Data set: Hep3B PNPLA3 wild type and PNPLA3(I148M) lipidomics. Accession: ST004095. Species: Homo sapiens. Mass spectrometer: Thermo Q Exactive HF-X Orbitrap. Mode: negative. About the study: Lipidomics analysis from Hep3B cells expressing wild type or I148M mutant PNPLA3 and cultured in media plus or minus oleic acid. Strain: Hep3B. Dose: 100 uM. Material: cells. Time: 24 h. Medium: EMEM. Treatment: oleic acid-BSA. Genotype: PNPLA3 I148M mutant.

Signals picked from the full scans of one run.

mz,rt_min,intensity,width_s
595.3256,14.12,4.1e4,33
1066.5197,14.12,3.9e4,6
1060.5029,14.12,3.6e4,5
249.9636,14.13,2.2e5,56
662.5736,14.13,1.9e5,7
859.5845,14.13,1.6e5,25
735.5826,14.13,1.4e5,41
730.5662,14.13,1.4e5,5
924.5290,14.13,8.8e4,8
870.6217,14.13,7.9e4,28
817.6163,14.13,7.6e4,22
917.6135,14.15,1.1e5,10
219.8783,14.15,5.4e4,26
1075.8843,14.15,3.9e4,13
772.5723,14.15,3.8e4,7
387.1026,14.15,3.6e4,28
763.6042,14.16,1.0e5,25
714.5449,14.16,5.8e4,11
912.5776,14.16,4.8e4,5
1044.8558,14.16,4.8e4,18
733.6079,14.16,4.8e4,6
665.6211,14.16,4.2e4,6
904.5304,14.18,1.8e5,8
1096.8568,14.18,1.1e5,17
226.9655,14.18,1.1e5,72
898.5149,14.18,1.0e5,7
972.5184,14.18,9.3e4,7
865.5787,14.18,8.2e4,6
236.9298,14.18,6.6e4,35
966.5001,14.18,6.2e4,8
742.6314,14.18,6.0e4,31
1102.4750,14.18,3.7e4,7
768.9446,14.18,3.7e4,6
1351.8473,14.19,6.9e4,5
812.5860,14.19,6.0e4,15
1040.5049,14.19,5.8e4,6
882.5447,14.19,5.6e4,8
1465.8380,14.19,5.5e4,5
657.4749,14.19,5.2e4,30
1232.7484,14.19,5.2e4,6
